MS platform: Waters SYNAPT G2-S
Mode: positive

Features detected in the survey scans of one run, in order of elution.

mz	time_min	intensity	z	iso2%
125.054	7.26	1.2e2	-	-
223.092	7.26	1.1e2	-	-
318.229	7.27	3.0e2	-	-
144.978	7.27	2.2e2	-	-
131.944	7.29	3.4e2	-	-
429.249	7.29	2.2e2	-	-
137.055	7.29	2.1e2	-	-
151.917	7.30	2.9e2	-	-
181.929	7.30	2.8e2	-	-
313.907	7.30	2.0e2	-	-
112.949	7.32	6.3e2	-	-
114.965	7.32	2.9e2	-	-
114.084	7.32	2.8e2	-	-
183.095	7.32	1.9e2	-	-
138.961	7.32	1.5e2	-	-
230.888	7.33	3.3e2	-	-
172.107	7.33	3.0e2	-	-
157.997	7.33	2.1e2	-	-
170.112	7.33	1.3e2	-	-
125.980	7.37	5.7e2	-	-
608.398	7.37	3.0e2	-	-
184.882	7.37	2.6e2	-	-
258.884	7.37	2.6e2	-	-
97.984	7.37	2.1e2	-	-
231.117	7.37	1.7e2	-	-
184.109	7.39	4.0e2	-	-
172.972	7.39	2.3e2	-	-
197.124	7.39	1.6e2	-	-
101.943	7.39	1.4e2	-	-
124.958	7.39	1.3e2	-	-
199.092	7.40	3.0e2	-	-
138.982	7.40	2.4e2	-	-
135.074	7.40	1.8e2	-	-
171.097	7.40	1.6e2	-	-
652.439	7.42	4.1e2	-	-
181.106	7.42	1.9e2	-	-
945.385	7.43	2.0e2	-	-
188.160	7.45	6.1e2	-	-
143.100	7.45	3.2e2	-	-
177.125	7.45	2.8e2	-	-
255.118	7.45	2.0e2	-	-
110.002	7.45	2.0e2	-	-
181.926	7.46	3.6e2	-	-
261.906	7.46	1.2e2	-	-
289.162	7.48	5.4e2	-	-
201.883	7.48	2.7e2	-	-
271.148	7.48	2.7e2	-	-
208.940	7.48	2.4e2	-	-
163.106	7.48	1.7e2	-	-
696.461	7.50	5.3e2	-	-
944.378	7.50	4.2e2	-	-
986.401	7.50	2.7e2	-	-
167.914	7.50	1.7e2	-	-
268.907	7.50	1.4e2	-	-
201.108	7.52	8.4e2	-	-
192.936	7.52	1.6e2	-	-
92.960	7.52	1.6e2	-	-
151.918	7.54	3.0e2	-	-
145.029	7.54	2.3e2	-	-
142.961	7.59	5.0e2	-	-
144.076	7.59	2.0e2	-	-
179.060	7.62	5.9e2	-	-
284.295	7.62	2.9e2	-	-
163.035	7.62	2.1e2	-	-
117.085	7.64	4.0e2	-	-
172.129	7.64	3.1e2	-	-
287.125	7.64	2.5e2	-	-
236.937	7.64	1.9e2	-	-
333.126	7.66	2.2e2	-	-
243.151	7.66	1.6e2	-	-
208.941	7.66	1.5e2	-	-
287.147	7.69	6.6e2	-	-
268.910	7.69	2.8e2	-	-
312.328	7.69	2.3e2	-	-
291.112	7.72	8.9e2	-	-
199.092	7.72	8.8e2	-	-
255.062	7.72	8.6e2	-	-
284.238	7.72	6.0e2	-	-
227.125	7.72	4.3e2	-	-
207.097	7.72	3.3e2	-	-
127.069	7.72	3.2e2	-	-
140.991	7.72	3.2e2	-	-
167.102	7.72	2.6e2	-	-
161.008	7.72	2.4e2	-	-
214.914	7.75	7.7e2	-	-
190.930	7.75	5.6e2	-	-
285.131	7.75	4.4e2	-	-
214.140	7.75	3.0e2	-	-
158.955	7.75	2.8e2	-	-
223.114	7.75	2.2e2	-	-
243.119	7.81	7.7e2	-	-
302.079	7.81	1.4e2	-	-
135.986	7.84	2.0e2	-	-
98.962	7.84	1.3e2	-	-
195.908	7.87	6.0e2	-	-
197.125	7.87	3.2e2	-	-
157.997	7.87	1.8e2	-	-
91.048	7.87	1.6e2	-	-
130.961	7.90	9.0e2	-	-
104.002	7.90	6.6e2	-	-
227.122	7.90	3.8e2	-	-
429.247	7.90	2.0e2	-	-
116.970	7.93	4.1e2	-	-
76.998	7.93	3.4e2	-	-
107.079	7.93	1.6e2	-	-
151.070	7.93	1.5e2	-	-
251.018	7.96	2.8e2	-	-
131.998	7.96	1.6e2	-	-
109.963	7.96	1.5e2	-	-
227.057	8.01	7.3e2	-	-
243.029	8.01	4.7e2	-	-
219.135	8.01	4.3e2	-	-
97.955	8.01	4.2e2	-	-
252.024	8.01	2.9e2	-	-
258.147	8.01	2.1e2	-	-
218.924	8.01	2.0e2	-	-
187.124	8.01	1.9e2	-	-
175.107	8.01	1.8e2	-	-
114.958	8.01	1.4e2	-	-
133.057	8.01	1.4e2	-	-
89.933	8.02	3.3e2	-	-
125.090	8.02	3.0e2	-	-
172.972	8.02	2.8e2	-	-
281.051	8.02	2.6e2	-	-
163.035	8.02	1.4e2	-	-
115.974	8.02	1.3e2	-	-
237.167	8.04	5.0e2	-	-
158.186	8.04	2.7e2	-	-
222.123	8.04	2.1e2	-	-
199.178	8.04	2.0e2	-	-
83.042	8.04	1.6e2	-	-
944.378	8.04	1.4e2	-	-
115.958	8.07	5.0e2	-	-
140.991	8.07	2.9e2	-	-
104.064	8.09	5.1e2	-	-
195.118	8.09	3.0e2	-	-
111.962	8.09	2.8e2	-	-
208.940	8.09	2.7e2	-	-
186.112	8.09	2.1e2	-	-
251.124	8.09	1.4e2	-	-
219.053	8.12	4.2e2	-	-
114.965	8.12	3.9e2	-	-
142.958	8.12	2.5e2	-	-
312.327	8.12	2.3e2	-	-
171.058	8.12	2.1e2	-	-
107.079	8.12	1.8e2	-	-
283.116	8.12	1.3e2	-	-
271.114	8.14	6.8e2	-	-
241.066	8.14	4.0e2	-	-
269.133	8.14	3.7e2	-	-
462.278	8.14	3.6e2	1	-
233.069	8.14	2.5e2	-	-
118.080	8.14	1.9e2	-	-
99.963	8.16	3.2e2	-	-
167.912	8.16	2.3e2	-	-
114.960	8.16	2.1e2	-	-
302.079	8.16	1.6e2	-	-
174.078	8.18	2.7e2	-	-
216.126	8.22	2.4e2	-	-
207.096	8.22	2.3e2	-	-
192.144	8.22	1.7e2	-	-
309.228	8.24	7.9e2	-	-
393.186	8.24	4.9e2	-	-
153.086	8.24	4.0e2	-	-
199.144	8.24	2.6e2	-	-
168.993	8.24	2.5e2	-	-
345.194	8.24	2.4e2	-	-
117.085	8.24	2.2e2	-	-
192.935	8.24	1.8e2	-	-
267.119	8.24	1.3e2	-	-
347.177	8.26	6.6e2	-	-
217.954	8.26	4.4e2	-	-
192.941	8.26	2.8e2	-	-
162.087	8.26	2.1e2	-	-
117.928	8.26	1.7e2	-	-
154.977	8.26	1.7e2	-	-
179.102	8.29	8.4e2	-	-
138.037	8.29	3.5e2	-	-
199.178	8.29	3.4e2	-	-
480.291	8.29	2.5e2	-	-
124.950	8.29	2.0e2	-	-
98.977	8.29	1.8e2	-	-
223.128	8.29	1.8e2	-	-
124.958	8.31	3.0e2	-	-
140.063	8.31	2.5e2	-	-
429.246	8.31	2.5e2	-	-
149.091	8.31	1.9e2	-	-
138.956	8.31	1.3e2	-	-
141.954	8.33	6.7e2	-	-
144.977	8.33	4.5e2	-	-
157.079	8.33	4.3e2	-	-
180.077	8.33	3.6e2	-	-
135.987	8.33	2.4e2	-	-
236.199	8.33	1.9e2	-	-
126.966	8.35	5.9e2	-	-
194.113	8.35	5.8e2	-	-
183.108	8.35	4.2e2	-	-
261.128	8.35	3.5e2	-	-
255.155	8.35	2.7e2	-	-
201.884	8.35	2.6e2	-	-
143.953	8.35	2.4e2	-	-
119.079	8.35	1.7e2	-	-
78.993	8.35	1.5e2	-	-
161.054	8.37	2.5e2	-	-
414.277	8.37	1.9e2	-	-
178.155	8.37	1.8e2	-	-
101.933	8.37	1.5e2	-	-
133.059	8.39	6.4e2	-	-
102.006	8.39	5.1e2	-	-
192.946	8.39	4.0e2	-	-
142.961	8.39	3.5e2	-	-
116.971	8.39	2.4e2	-	-
163.107	8.39	1.5e2	-	-
118.059	8.45	7.1e2	-	-
145.029	8.45	2.8e2	-	-
195.098	8.45	2.4e2	-	-
131.945	8.45	2.4e2	-	-
163.071	8.48	5.5e2	-	-
118.023	8.48	4.3e2	-	-
192.142	8.48	2.7e2	-	-
97.955	8.48	2.2e2	-	-
167.101	8.48	1.7e2	-	-
91.014	8.50	4.7e2	-	-
109.095	8.50	3.2e2	-	-
106.000	8.50	1.5e2	-	-
200.142	8.52	8.3e2	-	-
211.061	8.52	6.9e2	-	-
174.144	8.52	4.0e2	-	-
237.109	8.52	3.0e2	-	-
225.107	8.52	2.9e2	-	-
293.173	8.52	2.8e2	-	-
279.864	8.52	1.9e2	-	-
230.145	8.55	5.5e2	-	-
138.035	8.55	5.0e2	-	-
191.935	8.55	4.1e2	-	-
269.099	8.55	2.8e2	-	-
357.177	8.55	2.6e2	-	-
233.114	8.55	2.5e2	-	-
118.079	8.55	2.3e2	-	-
111.038	8.55	2.2e2	-	-
123.075	8.55	1.8e2	-	-
175.106	8.55	1.7e2	-	-
301.164	8.58	8.8e2	-	-
199.127	8.58	5.4e2	-	-
137.958	8.58	4.1e2	-	-
464.294	8.58	2.8e2	-	-
269.137	8.58	2.4e2	-	-
146.975	8.58	1.8e2	-	-
170.992	8.64	9.1e2	-	-
94.959	8.64	4.3e2	-	-
124.081	8.64	2.8e2	-	-
209.926	8.64	2.8e2	-	-
97.984	8.64	2.5e2	-	-
268.019	8.64	2.4e2	-	-
176.926	8.64	2.0e2	-	-
115.973	8.64	1.8e2	-	-
130.002	8.64	1.6e2	-	-
208.941	8.67	2.6e2	-	-
478.273	8.69	5.9e2	-	-
92.960	8.69	3.1e2	-	-
172.128	8.69	2.3e2	-	-
127.972	8.69	2.1e2	-	-
274.170	8.69	1.9e2	-	-
192.941	8.69	1.6e2	-	-
460.261	8.71	6.8e2	-	-
127.026	8.71	4.0e2	-	-
194.115	8.71	3.8e2	-	-
181.103	8.71	3.0e2	-	-
161.073	8.71	2.9e2	-	-
91.047	8.71	2.6e2	-	-
105.063	8.71	2.2e2	-	-
281.051	8.73	5.5e2	-	-
251.017	8.73	4.6e2	-	-
99.506	8.73	4.1e2	-	-
118.024	8.75	7.5e2	-	-
130.960	8.78	6.9e2	-	-
209.113	8.78	5.4e2	-	-
276.198	8.78	2.4e2	-	-
174.123	8.78	2.3e2	-	-
259.594	8.81	9.1e2	-	-
145.096	8.81	9.0e2	-	-
558.263	8.81	8.1e2	-	-
147.111	8.81	7.0e2	-	-
263.135	8.81	5.5e2	-	-
133.095	8.81	5.2e2	-	-
271.094	8.81	5.1e2	-	-
107.079	8.81	4.0e2	-	-
267.096	8.87	7.4e2	-	-
179.084	8.90	4.9e2	-	-
105.947	8.90	4.0e2	-	-
357.174	8.90	3.7e2	-	-
558.255	8.94	8.7e2	-	-
252.025	8.94	6.6e2	-	-
251.017	8.94	3.8e2	-	-
178.063	8.97	8.5e2	-	-
151.052	8.97	6.2e2	-	-
308.208	8.97	3.0e2	-	-
174.009	9.00	6.3e2	-	-
214.914	9.04	4.6e2	-	-
103.949	9.04	4.2e2	-	-
301.077	9.09	5.7e2	-	-
118.059	9.18	9.2e2	-	-
257.190	9.18	9.2e2	-	-
175.144	9.18	7.9e2	-	-
306.209	9.18	7.1e2	-	-
517.247	9.18	7.1e2	-	-
135.111	9.18	5.8e2	-	-
95.079	9.18	4.5e2	-	-
105.064	9.22	9.5e2	-	-
144.976	9.22	8.1e2	-	-
233.101	9.22	6.6e2	-	-
474.271	9.22	5.0e2	-	-
130.960	9.31	3.0e2	-	-
94.959	9.31	2.8e2	-	-
117.954	9.34	3.8e2	-	-
102.007	9.34	2.8e2	-	-
174.144	9.34	2.4e2	-	-
89.934	9.34	2.4e2	-	-
273.167	9.37	7.0e2	-	-
308.208	9.41	5.7e2	-	-
182.957	9.41	4.8e2	-	-
275.114	9.41	4.4e2	-	-
301.076	9.44	6.0e2	-	-
171.144	9.44	5.3e2	-	-
219.052	9.44	2.3e2	-	-
218.151	9.50	9.0e2	-	-
278.615	9.53	7.5e2	-	-
107.079	9.53	6.8e2	-	-
528.202	9.53	5.4e2	-	-
199.176	9.53	4.7e2	-	-
470.301	9.53	4.7e2	-	-
260.623	9.53	4.3e2	-	-
103.949	9.57	5.1e2	-	-
192.156	9.60	8.2e2	-	-
239.089	9.60	6.6e2	-	-
125.980	9.60	3.7e2	-	-
243.158	9.63	9.1e2	-	-
248.094	9.67	9.5e2	-	-
520.289	9.67	8.6e2	-	-
279.211	9.67	8.1e2	-	-
384.223	9.67	6.8e2	-	-
564.230	9.67	6.1e2	-	-
133.058	9.67	3.7e2	-	-
280.115	9.73	9.2e2	-	-
226.164	9.73	9.1e2	-	-
394.141	9.73	8.2e2	-	-
203.568	9.73	7.3e2	-	-
422.244	9.73	5.6e2	-	-
464.632	9.73	5.5e2	-	-
272.101	9.73	4.6e2	-	-
552.245	9.73	4.3e2	-	-
205.156	9.73	4.2e2	-	-
193.155	9.73	4.2e2	-	-
526.272	9.73	4.2e2	-	-
533.225	9.76	8.4e2	-	-
282.117	9.76	6.7e2	-	-
606.259	9.76	4.9e2	-	-
233.069	9.76	3.8e2	-	-
194.114	9.80	6.0e2	-	-
546.282	9.83	8.9e2	-	-
526.267	9.83	5.2e2	-	-
130.070	9.90	9.3e2	-	-
170.102	9.90	8.1e2	-	-
178.073	9.90	7.4e2	-	-
198.133	9.90	6.2e2	-	-
167.102	9.90	5.0e2	-	-
201.124	9.90	4.6e2	-	-
174.131	9.96	8.5e2	-	-
109.095	9.96	7.9e2	-	-
149.090	9.96	6.9e2	-	-
187.108	9.96	6.1e2	-	-
161.091	9.96	5.6e2	-	-
127.048	9.96	5.6e2	-	-
95.079	9.99	8.3e2	-	-
93.063	9.99	8.2e2	-	-
81.063	9.99	7.1e2	-	-
83.079	9.99	4.3e2	-	-
536.229	9.99	4.2e2	-	-
218.155	9.99	4.1e2	-	-
289.217	10.03	8.1e2	-	-
194.116	10.03	5.6e2	-	-
261.109	10.09	8.1e2	-	-
217.102	10.09	7.7e2	-	-
365.282	10.09	3.2e2	-	-
130.960	10.09	2.5e2	-	-
291.157	10.12	3.9e2	-	-
287.163	10.12	3.5e2	-	-
463.279	10.12	2.9e2	-	-
437.274	10.18	5.3e2	-	-
297.169	10.18	3.1e2	-	-
309.212	10.18	2.3e2	-	-
226.176	10.18	2.1e2	-	-
284.235	10.21	4.3e2	-	-
233.077	10.21	4.0e2	-	-
257.135	10.21	3.9e2	-	-
193.156	10.21	3.4e2	-	-
323.185	10.21	3.3e2	-	-
271.263	10.21	2.9e2	-	-
507.269	10.21	2.8e2	-	-
190.928	10.21	2.7e2	-	-
